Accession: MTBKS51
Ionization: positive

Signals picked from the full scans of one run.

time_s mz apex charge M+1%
943 597.586 5.2e1 - -
943 704.678 5.2e1 - -
943 406.325 3.7e1 - -
943 559.475 8.9e1 - -
943 449.370 7.0e1 - -
943 489.400 6.5e1 - -
943 661.601 5.6e1 - -
943 668.583 5.6e1 - -
943 751.498 4.1e1 - -
943 668.265 4.1e1 - -
943 413.362 3.8e1 - -
944 497.470 1.4e2 - -
944 575.514 1.2e2 - -
944 401.277 1.1e2 1 33
944 467.416 9.5e1 - -
944 607.573 9.4e1 - -
944 513.500 8.6e1 - -
944 684.587 6.7e1 - -
944 540.421 6.4e1 - -
944 663.436 3.4e1 - -
944 542.434 1.4e2 - -
944 545.457 1.1e2 - -
944 633.582 7.5e1 - -
944 499.493 7.4e1 - -
944 411.350 6.8e1 - -
944 690.665 5.8e1 - -
944 472.470 5.6e1 - -
944 412.371 4.8e1 - -
944 678.236 4.5e1 - -
944 141.958 4.4e1 - -
944 710.622 3.6e1 - -
945 502.419 1.0e2 - -
945 469.436 7.2e1 - -
945 448.374 7.2e1 - -
945 637.620 6.7e1 - -
945 692.672 4.9e1 - -
945 102.091 4.0e1 - -
945 612.516 1.2e2 - -
945 284.908 9.4e1 - -
945 527.417 8.8e1 - -
945 613.510 8.8e1 - -
945 443.328 7.0e1 - -
945 649.625 6.5e1 - -
945 555.445 6.0e1 - -
945 474.387 5.6e1 - -
945 716.521 4.6e1 - -
946 628.542 1.2e2 - -
946 483.449 9.8e1 - -
946 463.385 7.9e1 - -
946 585.485 7.7e1 - -
946 596.495 6.0e1 - -
946 688.651 5.8e1 - -
946 707.459 4.1e1 - -
946 595.467 3.7e1 - -
946 556.443 1.4e2 - -
946 678.652 7.6e1 - -
946 463.393 6.9e1 - -
946 663.627 6.1e1 - -
946 384.341 5.5e1 - -
946 577.380 4.8e1 - -
946 286.905 4.6e1 - -
946 367.304 3.7e1 - -
946 382.328 3.7e1 - -
947 394.335 6.0e1 - -
947 291.247 5.2e1 - -
947 424.362 1.3e2 - -
947 561.505 1.2e2 - -
947 605.556 1.0e2 - -
947 626.553 1.0e2 - -
947 568.460 6.9e1 - -
947 473.357 6.3e1 - -
947 500.497 6.1e1 - -
947 142.991 4.9e1 - -
947 689.644 3.9e1 - -
948 477.403 9.6e1 - -
948 451.382 8.3e1 - -
948 676.643 7.3e1 - -
948 514.422 7.3e1 - -
948 425.367 6.7e1 - -
948 661.612 6.1e1 - -
948 471.349 5.5e1 - -
948 611.614 4.9e1 - -
948 217.106 4.4e1 - -
948 393.310 4.3e1 - -
948 598.503 1.3e2 - -
948 610.588 1.2e2 - -
948 527.518 1.0e2 - -
948 595.570 9.2e1 - -
948 543.439 8.9e1 - -
948 609.581 7.7e1 - -
948 501.392 7.2e1 - -
948 638.640 6.8e1 - -
948 419.323 5.2e1 - -
948 489.326 4.9e1 - -
948 683.561 4.7e1 - -
948 678.228 4.0e1 - -
948 432.342 3.8e1 - -
949 467.425 9.7e1 - -
949 439.378 9.1e1 - -
949 664.642 8.4e1 - -
949 621.587 8.1e1 - -
949 645.581 6.5e1 - -
949 514.519 6.1e1 - -
949 659.609 4.2e1 - -
949 406.921 1.2e2 - -
949 702.518 1.1e2 - -
949 481.437 1.1e2 - -
949 555.549 1.0e2 - -
949 479.421 9.9e1 - -
949 666.590 8.0e1 - -
949 515.413 8.0e1 - -
949 410.917 7.9e1 - -
949 473.348 7.7e1 - -
949 475.385 7.4e1 - -
949 657.570 6.7e1 - -
949 556.565 6.7e1 - -
949 663.616 6.6e1 - -
949 273.165 6.5e1 - -
949 394.340 6.1e1 - -
949 696.587 4.9e1 - -
949 702.661 4.2e1 - -
949 352.293 3.8e1 - -
949 674.499 3.7e1 - -
949 494.803 3.4e1 - -
950 692.620 1.1e2 - -
950 396.327 1.1e2 - -
950 624.617 1.1e2 - -
950 476.406 1.0e2 - -
950 595.577 9.2e1 - -
950 540.427 7.8e1 - -
950 668.579 6.8e1 - -
950 597.595 5.7e1 - -
950 533.352 5.6e1 - -
950 472.476 4.1e1 - -
950 507.453 1.4e2 - -
950 632.588 1.4e2 - -
950 542.423 1.3e2 - -
950 636.615 1.2e2 - -
950 505.436 1.0e2 - -
950 436.371 1.0e2 - -
950 379.298 8.1e1 - -
950 527.411 8.1e1 - -
950 437.360 7.8e1 - -
950 433.339 7.2e1 - -
950 616.433 5.7e1 - -
950 472.376 4.8e1 - -
950 677.643 4.6e1 - -
950 652.541 4.6e1 - -
951 438.378 1.4e2 - -
951 445.317 1.0e2 - -
951 485.365 9.9e1 - -
951 453.399 9.6e1 - -
951 650.637 9.3e1 - -
951 503.414 9.3e1 - -
951 456.440 9.0e1 1 40
951 465.402 8.9e1 - -
951 674.634 8.7e1 - -
951 391.277 8.2e1 - -
951 693.611 7.9e1 - -
951 513.398 7.5e1 - -
951 446.344 7.3e1 - -
951 528.526 6.7e1 - -
951 407.325 5.2e1 - -
951 533.465 1.4e2 - -
951 519.449 1.3e2 - -
951 596.588 1.3e2 - -
951 662.625 1.1e2 1 58
951 436.364 8.0e1 - -
951 627.542 7.4e1 - -
951 485.471 6.2e1 - -
951 582.473 6.0e1 - -
952 573.487 1.1e2 - -
952 450.386 9.9e1 - -
952 498.385 9.8e1 - -
952 447.352 9.3e1 - -
952 486.384 6.2e1 - -
952 354.280 5.7e1 - -
952 402.278 3.9e1 - -
952 630.569 1.3e2 - -
952 493.434 1.1e2 - -
952 660.606 9.8e1 - -
952 557.453 9.1e1 - -
952 649.612 7.5e1 - -
952 635.599 7.3e1 - -
952 433.335 7.0e1 - -
952 419.318 6.0e1 - -
952 540.414 5.9e1 - -
952 291.248 5.7e1 - -
952 349.276 5.0e1 - -
952 336.284 4.9e1 - -
952 322.292 3.7e1 - -
953 589.529 1.3e2 - -
953 646.599 1.2e2 1 65
953 650.629 1.1e2 - -
953 465.395 9.8e1 - -
953 467.415 9.3e1 - -
953 659.499 9.2e1 - -
953 760.547 4.6e1 - -
953 441.412 4.2e1 - -
953 575.515 1.3e2 - -
953 541.533 1.1e2 - -
953 623.604 7.4e1 - -
953 501.392 6.8e1 - -
953 682.608 6.0e1 - -
953 637.623 5.7e1 - -
953 528.535 5.6e1 - -
953 412.372 5.6e1 - -
953 367.308 4.9e1 - -
953 631.456 4.2e1 - -
953 795.536 3.9e1 - -
953 431.323 3.9e1 - -
953 383.317 3.4e1 - -
953 724.618 3.4e1 - -
954 182.964 9.3e1 - -
954 462.389 8.0e1 - -
954 652.649 5.5e1 - -
954 675.631 5.3e1 - -
954 575.388 4.3e1 - -
954 368.301 4.3e1 - -
954 414.394 3.6e1 - -
954 661.465 3.6e1 - -
954 544.473 1.4e2 - -
954 445.312 1.2e2 - -
954 423.345 9.4e1 - -
954 517.432 9.3e1 - -
954 437.365 9.1e1 - -
954 499.482 7.3e1 - -
954 500.387 5.8e1 - -
954 486.490 5.7e1 - -
954 458.346 4.1e1 - -
954 351.265 4.1e1 - -
954 398.364 4.0e1 - -
955 664.638 8.5e1 - -
955 488.396 8.4e1 - -
955 514.512 7.8e1 - -
955 651.633 6.3e1 - -
955 583.580 6.0e1 - -
955 700.513 4.6e1 - -
955 659.617 4.3e1 - -
955 723.588 3.9e1 - -
955 542.437 1.3e2 - -
955 632.588 1.3e2 - -
955 363.268 7.5e1 - -
955 442.426 6.2e1 - -
955 399.285 6.1e1 - -
955 533.361 5.9e1 - -
955 217.107 5.8e1 - -
955 639.639 5.3e1 - -
956 615.506 1.3e2 - -
956 629.528 1.1e2 - -
956 335.271 1.0e2 - -
956 746.539 7.5e1 - -
956 514.416 6.4e1 - -
956 393.311 5.4e1 - -
956 571.454 1.3e2 - -
956 610.604 1.1e2 - -
956 485.373 1.0e2 - -
956 483.458 9.1e1 - -
956 676.641 8.8e1 - -
956 513.511 7.9e1 - -
956 684.614 7.5e1 - -
956 688.645 7.0e1 - -
956 647.595 6.9e1 - -
956 541.421 6.4e1 - -
956 500.504 5.3e1 - -
956 610.506 5.2e1 - -
956 428.401 5.2e1 - -
956 355.284 5.1e1 - -
956 349.283 4.3e1 - -
956 286.903 3.4e1 - -
956 195.118 3.4e1 - -
957 525.498 1.4e2 - -
957 505.431 1.1e2 - -
957 559.475 1.1e2 - -
957 502.410 9.1e1 - -
957 425.358 8.6e1 - -
957 513.409 7.8e1 - -
957 670.600 7.0e1 - -
957 573.400 6.8e1 - -
957 352.303 5.4e1 - -
957 415.287 5.0e1 - -
957 472.470 4.3e1 - -
957 542.429 1.3e2 - -
957 642.536 1.3e2 - -
957 468.371 1.1e2 - -
957 635.604 7.5e1 - -
957 663.442 5.9e1 - -
957 677.630 5.4e1 - -
957 442.418 5.4e1 - -
957 625.625 5.3e1 - -
957 682.589 5.0e1 - -
957 457.343 5.0e1 - -
958 490.422 1.2e2 - -
958 630.565 1.2e2 - -
958 702.518 1.2e2 - -
958 607.567 1.1e2 - -
958 644.585 1.1e2 - -
958 527.420 9.8e1 - -
958 467.413 9.4e1 - -
958 461.368 7.7e1 - -
958 641.553 7.3e1 - -
958 556.556 5.9e1 - -
958 407.328 5.4e1 - -
958 485.479 4.9e1 - -
958 460.373 4.8e1 - -
958 677.655 4.3e1 - -
958 694.604 3.5e1 - -
958 575.508 1.4e2 - -
958 658.487 1.1e2 - -
958 451.381 8.6e1 - -
958 668.593 6.9e1 - -
958 486.375 5.4e1 - -
958 611.607 4.4e1 - -
958 704.495 4.4e1 - -
959 411.343 8.8e1 - -
959 462.384 8.4e1 - -
959 585.494 8.2e1 - -
959 623.267 8.0e1 - -
959 352.295 5.9e1 - -
959 661.622 5.7e1 - -
959 675.640 5.6e1 - -
959 747.545 5.1e1 - -
959 341.277 4.8e1 - -
959 412.378 4.7e1 - -
959 458.456 3.5e1 - -
959 705.476 3.4e1 - -
959 424.358 1.3e2 - -
959 530.443 1.2e2 - -
959 605.559 1.2e2 - -
959 640.555 9.4e1 - -
959 595.580 8.5e1 - -
959 427.376 6.3e1 - -
959 429.302 5.9e1 - -
959 145.957 4.6e1 - -
959 402.285 4.0e1 - -
959 751.491 3.8e1 - -
960 589.523 1.3e2 - -
960 619.576 1.1e2 - -
960 517.436 8.4e1 - -
960 500.406 6.2e1 - -
960 707.467 4.7e1 - -
960 285.291 4.6e1 - -
960 438.376 1.3e2 - -
960 617.553 9.1e1 - -
960 476.407 8.4e1 - -
960 436.374 8.4e1 - -
960 674.631 8.3e1 - -
960 312.314 3.9e1 - -
961 544.464 1.3e2 - -
961 626.550 1.2e2 - -
961 543.428 9.1e1 - -
961 613.512 8.6e1 - -
961 664.650 7.5e1 - -
961 627.536 7.4e1 - -
961 724.629 4.1e1 - -
961 628.542 1.4e2 1 53
961 610.597 1.3e2 - -
961 596.588 1.1e2 - -
961 587.505 1.1e2 - -
961 513.399 8.4e1 - -
961 363.273 6.5e1 - -
961 460.363 6.2e1 - -
961 692.675 5.1e1 - -
961 542.561 4.9e1 - -
961 661.628 4.7e1 - -
961 575.386 4.7e1 - -
961 679.669 3.9e1 - -
961 428.407 3.8e1 - -
961 722.643 3.6e1 - -
962 493.428 1.1e2 - -
962 649.612 7.4e1 - -
962 582.475 6.0e1 - -
962 663.632 5.8e1 - -
962 528.538 5.7e1 - -
962 611.618 5.5e1 - -
962 744.562 4.9e1 - -
962 717.537 4.5e1 - -
962 384.342 4.5e1 - -
962 727.625 3.7e1 - -
962 245.882 3.5e1 - -
962 525.503 1.4e2 - -
962 584.488 1.4e2 - -
962 603.536 1.3e2 - -
962 612.519 1.2e2 - -
962 638.624 1.1e2 - -
962 557.451 9.3e1 - -
962 182.964 8.3e1 - -
962 609.587 8.0e1 - -
962 515.409 7.5e1 - -
962 514.415 7.1e1 - -
962 149.023 5.9e1 - -
962 353.283 5.8e1 - -
962 385.270 4.4e1 - -
963 615.500 1.3e2 - -
963 424.354 1.2e2 - -
963 441.360 1.2e2 - -
963 505.438 1.0e2 - -
963 642.569 9.7e1 - -
963 437.361 8.6e1 - -
963 645.587 6.6e1 - -
